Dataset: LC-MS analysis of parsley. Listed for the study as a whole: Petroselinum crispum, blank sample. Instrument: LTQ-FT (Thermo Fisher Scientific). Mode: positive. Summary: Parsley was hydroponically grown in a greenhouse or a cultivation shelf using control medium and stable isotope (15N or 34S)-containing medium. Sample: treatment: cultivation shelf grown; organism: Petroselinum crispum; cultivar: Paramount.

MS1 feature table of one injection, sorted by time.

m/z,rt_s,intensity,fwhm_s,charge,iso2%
586.2490,2445,2.8e4,19,1,-
471.1130,2449,5.8e4,25,1,-
730.2913,2449,2.9e4,17,1,-
488.1396,2449,2.8e4,27,1,-
434.2017,2451,4.7e4,17,1,11
614.3154,2453,4.3e4,12,-,-
552.8844,2453,4.0e4,15,-,-
691.1017,2453,3.7e4,15,-,-
482.2592,2457,3.8e4,17,1,-
465.2327,2457,3.0e4,15,1,-
642.2389,2461,3.1e4,29,-,-
530.1866,2463,3.3e4,17,1,-
614.2941,2468,3.1e4,35,-,-
614.2740,2472,3.4e4,17,-,-
552.8500,2472,3.1e4,12,-,-
691.0573,2472,2.9e4,10,-,-
552.2147,2474,6.2e4,14,1,-
557.1841,2474,5.5e4,17,1,-
374.1161,2474,4.5e4,21,-,-
573.1580,2474,4.2e4,17,1,-
924.3346,2474,4.0e4,14,1,-
580.2601,2474,3.4e4,14,1,-
572.2383,2476,3.2e4,14,1,-
614.3031,2478,3.5e4,18,-,-
691.0883,2478,2.9e4,18,-,-
552.8746,2478,2.8e4,20,-,-
542.2594,2480,1.3e5,16,1,-
652.2081,2480,1.1e5,25,1,6
729.2235,2480,4.1e4,16,1,-
363.1800,2480,3.7e4,14,1,-
484.2749,2482,3.7e4,16,1,-
614.3107,2484,4.0e4,20,-,-
552.8799,2484,3.5e4,18,-,-
635.1816,2486,3.4e4,23,1,-
484.3013,2488,3.9e4,12,1,-
463.2172,2488,2.8e4,12,1,-
480.2435,2490,4.3e4,16,1,-
491.1757,2492,1.0e5,19,1,-
548.1429,2492,3.5e4,14,1,-
463.1595,2494,3.2e4,10,1,-
552.8970,2494,3.2e4,29,-,-
490.2280,2498,4.3e4,19,1,-
512.2335,2501,6.4e4,17,1,-
459.1858,2501,3.5e4,17,1,-
466.1916,2503,4.9e4,19,1,-
449.1651,2503,3.6e4,21,1,-
542.2440,2505,5.1e4,15,1,-
442.1705,2505,3.9e4,17,1,-
552.8738,2505,3.2e4,10,-,-
940.4621,2507,3.4e4,12,1,-
691.1193,2507,3.2e4,12,-,-
614.3181,2511,3.7e4,21,-,-
552.8866,2511,3.2e4,21,-,-
540.1710,2515,6.3e4,21,1,-
519.1857,2517,8.6e4,18,1,-
473.1651,2517,7.4e4,21,1,-
401.1804,2517,4.7e4,21,1,-
608.2184,2517,4.4e4,21,1,-
554.2232,2517,4.0e4,21,1,-
445.1338,2517,3.8e4,25,1,-
691.1064,2521,3.1e4,45,-,-
550.2127,2523,6.1e4,21,1,7
411.1395,2527,3.0e4,21,1,-
614.3242,2531,3.8e4,10,-,-
480.2437,2540,4.9e4,33,1,-
333.0966,2542,9.3e4,20,1,-
537.1964,2542,4.9e4,20,1,-
572.2332,2542,3.5e4,20,1,-
614.2930,2542,3.2e4,10,-,-
614.2830,2544,3.2e4,12,-,-
626.2450,2548,3.5e4,12,1,-
552.8675,2548,2.9e4,12,-,-
523.1807,2550,1.2e5,16,1,-
702.2600,2550,9.4e4,16,1,7
449.2378,2550,4.7e4,14,1,-
562.2127,2554,4.5e4,16,1,-
565.1549,2556,4.1e4,12,1,-
707.2657,2556,3.4e4,16,1,-
369.1177,2562,4.1e4,20,1,-
610.2340,2562,3.2e4,18,1,-
606.2392,2562,3.1e4,18,1,-
853.3607,2562,2.9e4,14,1,-
614.3146,2564,5.3e4,26,-,-
404.1549,2564,3.9e4,22,1,-
690.2396,2564,3.0e4,12,1,-
502.6074,2570,3.6e4,20,-,-
614.2954,2572,7.0e4,21,-,-
691.0763,2572,5.8e4,16,-,-
552.8675,2572,5.5e4,18,-,-
789.7996,2572,3.4e4,22,-,-
651.2589,2572,3.2e4,16,1,-
341.1382,2574,1.2e5,18,1,-
669.2697,2574,1.1e5,14,1,10
323.1276,2574,7.3e4,14,1,-
552.8616,2574,6.2e4,20,-,-
502.6006,2574,4.4e4,18,-,-
1023.3867,2574,4.1e4,16,1,-
681.2693,2574,3.9e4,16,1,-
394.9036,2574,3.2e4,14,-,-
1382.1067,2574,2.9e4,18,-,-
614.3074,2576,6.6e4,12,-,-
516.2011,2576,6.1e4,12,1,-
552.8806,2576,5.6e4,20,-,-
691.0918,2576,5.3e4,35,-,-
502.6175,2576,4.0e4,14,-,-
789.8230,2576,3.4e4,23,-,-
394.9178,2576,3.2e4,12,-,-
1158.4246,2579,9.9e4,14,1,21
665.2444,2579,3.2e4,14,-,-
690.2395,2581,3.5e4,14,-,-
588.1923,2581,3.1e4,16,1,-
459.1496,2583,1.1e5,16,1,-
643.1844,2583,9.6e4,18,1,-
614.3150,2583,4.4e4,12,-,-
1258.4253,2583,4.4e4,12,1,24
608.2736,2583,3.0e4,12,1,-
659.1585,2585,8.9e4,14,1,-
691.1050,2585,3.9e4,16,-,-
171.0762,2585,2.9e4,79,-,-
734.2292,2587,7.2e4,14,1,-
552.8861,2589,3.4e4,41,-,-
595.1654,2591,1.2e5,14,1,7
620.2925,2595,6.2e4,25,1,-
614.3342,2599,2.8e4,27,-,-
691.2594,2603,7.0e4,29,-,-
614.3240,2603,3.9e4,25,-,-
517.1702,2605,5.4e4,21,1,-
492.2075,2607,4.6e4,14,1,-
850.3130,2611,1.2e5,16,1,13
588.1923,2611,3.9e4,16,1,-
706.2709,2611,3.1e4,12,1,-
592.2235,2611,2.8e4,16,1,-
643.1845,2613,1.1e5,22,1,6
459.1496,2613,8.3e4,16,1,-
671.2335,2613,6.1e4,20,1,8
1258.4253,2613,6.0e4,14,1,23
682.2553,2613,3.2e4,16,1,-
614.3280,2615,4.5e4,29,-,-
552.9016,2615,3.6e4,14,-,-
659.1584,2617,1.2e5,14,1,-
614.3379,2617,3.1e4,14,-,-
552.8859,2619,3.1e4,12,-,-
554.2232,2621,4.7e4,18,1,-
691.1163,2621,4.1e4,51,-,-
552.8939,2621,4.0e4,60,-,-
409.1491,2623,4.3e4,14,1,-
552.2072,2628,7.4e4,17,1,-
482.2593,2628,5.7e4,15,1,-
625.1758,2630,5.1e4,15,1,-
699.2644,2630,3.6e4,39,1,13
465.2327,2630,3.4e4,13,-,-
459.1794,2630,3.1e4,15,-,-
769.3173,2632,1.2e5,17,1,12
787.3273,2632,8.3e4,21,1,12
516.2009,2634,3.9e4,33,1,-
277.0817,2636,3.6e4,27,1,-
696.3854,2642,4.9e4,11,2,-
552.8887,2647,3.0e4,12,-,-
727.2075,2649,8.9e4,15,1,7
545.1860,2649,3.2e4,17,1,-
611.2332,2651,6.1e4,19,1,-
694.2183,2653,1.0e5,19,1,10
622.1974,2657,3.3e4,21,1,-
614.3048,2661,3.2e4,38,-,-
614.2938,2667,3.2e4,10,-,-
505.2641,2670,3.4e4,15,1,-
648.2130,2672,5.2e4,19,1,-
331.1021,2672,3.7e4,19,1,-
470.1653,2674,1.1e5,17,1,-
453.1389,2674,6.1e4,17,1,-
313.0916,2674,4.4e4,19,1,-
511.1444,2676,7.5e4,19,1,-
614.3077,2676,3.3e4,15,-,-
605.1863,2676,2.9e4,23,1,-
567.1705,2684,7.0e4,17,1,-
626.2075,2684,5.9e4,17,1,8
433.1126,2684,5.9e4,15,1,-
543.1706,2684,4.0e4,19,1,-
781.2484,2686,3.7e4,15,1,-
580.2238,2690,5.0e4,14,1,-
450.1970,2694,5.8e4,18,1,-
433.1704,2696,1.1e5,20,1,-
636.2138,2696,5.8e4,20,1,-
413.1079,2696,4.3e4,24,1,-
614.2936,2698,4.6e4,10,-,-
552.8669,2698,4.0e4,8,-,-
691.0784,2698,4.0e4,10,-,-
459.1498,2700,1.0e5,20,1,-
689.1929,2700,6.0e4,20,1,-
430.1344,2700,5.9e4,24,1,-
552.8782,2700,4.1e4,35,-,-
691.0926,2700,4.0e4,33,-,-
790.2409,2700,2.9e4,20,1,-
752.2610,2700,2.8e4,16,1,-
538.1405,2702,1.2e5,18,1,-
836.2465,2702,1.0e5,18,1,12
1430.4283,2702,6.5e4,16,1,26
993.2222,2702,6.0e4,16,1,14
768.2564,2702,5.9e4,18,1,11
745.1713,2702,4.7e4,14,1,14
1139.3676,2702,4.7e4,14,1,23
461.0925,2702,4.6e4,14,1,-
1194.3736,2702,3.1e4,14,1,-
761.1229,2704,4.2e4,22,1,23
691.1051,2704,3.9e4,26,-,-
760.1154,2704,3.1e4,18,-,-
745.1589,2706,1.1e5,22,1,7
853.2736,2706,3.0e4,12,-,-
471.1499,2708,1.0e5,20,1,-
667.1508,2708,5.2e4,12,1,-
651.1560,2708,3.4e4,14,1,-
575.2700,2708,3.3e4,14,1,-
488.1764,2710,8.4e4,20,1,-
409.1494,2710,8.2e4,12,1,-
614.3383,2710,4.7e4,8,-,-
552.9088,2710,3.9e4,16,-,-
307.1023,2710,3.9e4,16,-,-
552.9036,2712,3.2e4,16,-,-
589.1920,2716,1.1e5,19,1,-
1271.3539,2716,8.9e4,12,1,28
624.2291,2716,3.8e4,15,1,-
1145.3759,2718,8.6e4,15,1,27
1171.3541,2718,4.4e4,13,1,-
552.8795,2721,7.0e4,29,-,-
502.6205,2721,4.5e4,30,-,-
394.9177,2721,3.3e4,28,-,-
113.0333,2721,3.0e4,9,-,-
552.9089,2722,5.3e4,13,-,-
613.6920,2722,3.6e4,34,-,-
566.1284,2722,3.6e4,17,-,-
1125.8728,2722,3.6e4,29,-,-
614.3230,2725,7.5e4,19,-,-
552.8945,2725,6.9e4,12,-,-
1129.1879,2725,5.1e4,29,1,52
502.6308,2725,4.3e4,9,-,-
394.9275,2725,3.3e4,11,-,-
271.0585,2727,1.2e5,24,1,-
789.8296,2727,4.8e4,22,-,-
113.0334,2727,4.0e4,14,-,-
614.3146,2729,9.6e4,8,-,-
552.8867,2729,8.0e4,12,-,-
691.1031,2729,7.6e4,16,-,-
1411.3828,2729,7.1e4,20,2,-
481.1342,2729,4.0e4,58,-,-
425.2978,2729,3.1e4,26,-,-
368.5922,2729,3.0e4,11,-,-
1131.2440,2731,4.8e4,26,-,-
514.1859,2731,4.7e4,16,-,-
1129.3633,2731,3.4e4,26,1,-
614.3008,2733,8.5e4,14,-,-
1412.3851,2733,8.4e4,22,-,-
552.8702,2733,7.2e4,14,-,-
691.0859,2733,6.9e4,18,-,-
1120.6105,2733,5.2e4,34,-,-
502.6108,2733,4.7e4,12,-,-
789.8105,2733,4.5e4,29,-,-
1127.6377,2733,4.5e4,30,-,-
1412.8870,2733,4.2e4,22,-,-
1122.3595,2733,4.0e4,30,-,-
394.9111,2733,3.7e4,16,-,-
1133.3196,2735,4.8e4,29,-,-
614.2817,2737,4.8e4,12,-,-
552.8534,2737,3.9e4,12,-,-
691.0636,2737,3.3e4,18,-,-
681.1671,2739,3.9e4,16,1,-
993.2884,2745,9.8e4,18,1,18
1145.3749,2745,7.6e4,16,1,27
581.2233,2747,3.2e4,14,1,-
691.1184,2749,4.3e4,18,-,-
691.1351,2749,3.1e4,10,-,-
446.1658,2751,1.2e5,18,1,-
429.1392,2751,9.8e4,20,1,-
598.2498,2751,9.6e4,16,1,-
614.3336,2751,4.0e4,14,-,-
552.9021,2751,3.4e4,6,-,-
1023.2990,2757,3.0e4,22,1,-
614.3017,2761,4.7e4,10,-,-
552.8757,2761,4.3e4,22,-,-
693.2768,2761,3.2e4,14,1,-
476.1763,2763,7.7e4,22,1,-
459.1497,2763,6.6e4,22,1,-
514.1854,2763,4.7e4,14,1,-
614.3167,2765,4.1e4,22,-,-
691.1036,2765,3.5e4,24,-,-
612.2503,2765,3.1e4,18,1,-
301.0706,2767,5.4e4,14,1,-
722.3234,2769,4.3e4,12,1,-
573.2543,2769,3.8e4,14,1,-
552.8685,2773,3.7e4,8,-,-
540.1934,2777,4.9e4,12,2,-
667.1507,2779,6.2e4,14,1,-
813.2093,2781,3.3e4,16,1,-
641.2234,2781,3.1e4,18,-,-
614.3158,2785,3.2e4,18,-,-
301.0704,2787,6.4e4,6,1,-
614.3074,2787,3.6e4,26,-,-
706.2459,2789,2.9e4,16,1,-
623.2130,2791,6.8e4,18,1,-
614.3349,2791,5.1e4,14,-,-
552.9002,2791,4.2e4,16,-,-
711.2273,2791,3.1e4,20,1,-
635.2130,2793,4.0e4,18,1,-
1265.3961,2793,3.4e4,14,1,-
301.0707,2795,8.7e4,18,1,-
614.3422,2795,4.5e4,16,-,-
552.9069,2795,3.9e4,18,-,-
481.2280,2803,4.7e4,11,1,-
357.1332,2803,4.2e4,14,1,-
498.2547,2805,7.9e4,14,1,-
519.1862,2805,5.6e4,18,1,-
1245.3158,2807,3.8e4,15,1,37
271.0594,2811,6.6e4,14,1,-
1339.3958,2811,2.9e4,16,1,-
552.1652,2813,2.9e4,14,1,-
584.2641,2813,2.9e4,14,1,-
614.3349,2815,4.5e4,12,-,-
552.8893,2817,4.1e4,16,-,-
691.1100,2817,4.1e4,31,-,-
271.0601,2819,7.3e4,14,1,-
1193.3213,2821,8.1e4,14,1,20
1215.3063,2821,3.5e4,26,-,-
666.2244,2823,6.7e4,16,1,8
560.1975,2823,6.1e4,14,-,-
614.2950,2823,4.0e4,14,-,-
595.2024,2825,1.1e5,14,1,-
815.2762,2825,7.2e4,28,1,14
614.3036,2825,4.6e4,20,-,-
552.8727,2825,4.5e4,14,-,-
691.0867,2825,4.1e4,16,-,-
502.6153,2825,2.9e4,23,-,-
965.3089,2827,3.4e4,12,1,22
555.2227,2829,6.9e4,20,1,-
451.0872,2829,2.8e4,18,1,-
459.1497,2833,8.2e4,22,1,-
476.1762,2833,7.4e4,17,1,-
706.2709,2835,7.0e4,21,-,-
661.2701,2836,3.1e4,15,1,-
436.1642,2836,3.0e4,21,2,-
614.3283,2838,5.5e4,8,-,-
552.8972,2838,4.9e4,11,-,-
691.1171,2838,4.6e4,13,-,-
711.2284,2840,8.9e4,17,1,10
865.2195,2840,6.3e4,11,1,9
979.3245,2840,5.7e4,27,1,16
1161.3455,2840,4.7e4,11,1,29
1121.3513,2840,3.2e4,11,-,-
434.2019,2842,6.2e4,17,1,-
1083.2624,2846,6.3e4,19,1,26
893.3238,2848,1.1e5,22,1,16
928.3620,2848,2.9e4,22,1,-
681.1669,2850,8.9e4,14,1,6
679.2984,2850,2.9e4,14,1,-
645.1131,2852,4.3e4,20,1,-
751.3088,2852,4.0e4,16,1,-
681.2552,2852,3.3e4,12,-,-
614.3172,2858,7.2e4,14,-,-
552.8872,2858,6.7e4,14,-,-
1119.3788,2858,5.5e4,12,1,23
691.1042,2858,5.5e4,14,-,-
486.2550,2858,5.0e4,16,1,-
581.1662,2858,5.0e4,14,1,-
502.6261,2858,3.7e4,14,-,-
789.8292,2858,3.6e4,12,-,-
469.2282,2858,3.2e4,14,-,-
1382.1506,2858,3.2e4,16,-,-
540.1940,2860,3.5e4,18,-,-
502.6319,2862,3.8e4,8,-,-
691.1163,2864,7.2e4,10,-,-
130.2342,2864,4.8e4,13,-,-
171.0756,2864,3.5e4,10,-,-
552.8796,2866,8.9e4,37,-,-
183.0860,2866,4.2e4,34,-,-
519.1136,2867,4.2e4,14,1,-
271.0584,2869,7.9e4,32,-,-
519.2123,2869,7.4e4,60,1,-
691.0453,2869,7.1e4,4,-,-
561.1957,2869,6.6e4,52,-,-
562.0730,2869,6.3e4,48,-,-
1124.1133,2869,6.1e4,50,-,-
518.4636,2869,5.3e4,62,-,-
563.8356,2869,4.4e4,50,-,-
789.7613,2869,4.2e4,4,-,-
651.0863,2869,3.7e4,32,-,-
171.0760,2869,3.6e4,30,-,-
519.5874,2869,3.6e4,46,2,-
671.9628,2869,3.4e4,40,-,-
479.8502,2869,3.1e4,45,-,-
1348.9176,2869,3.0e4,21,-,-
614.2774,2870,1.0e5,9,-,-
691.0647,2870,1.0e5,13,-,-
612.6465,2870,6.4e4,58,-,-
650.9561,2870,4.2e4,11,1,-
651.3475,2870,4.0e4,32,-,-
651.0970,2870,3.7e4,23,1,-
394.8981,2870,3.5e4,5,-,-
368.5735,2870,3.3e4,8,-,-
560.7581,2870,3.1e4,61,-,-
517.7172,2872,8.6e4,59,-,-
789.7822,2872,5.6e4,6,-,-
272.0635,2872,5.1e4,26,-,-
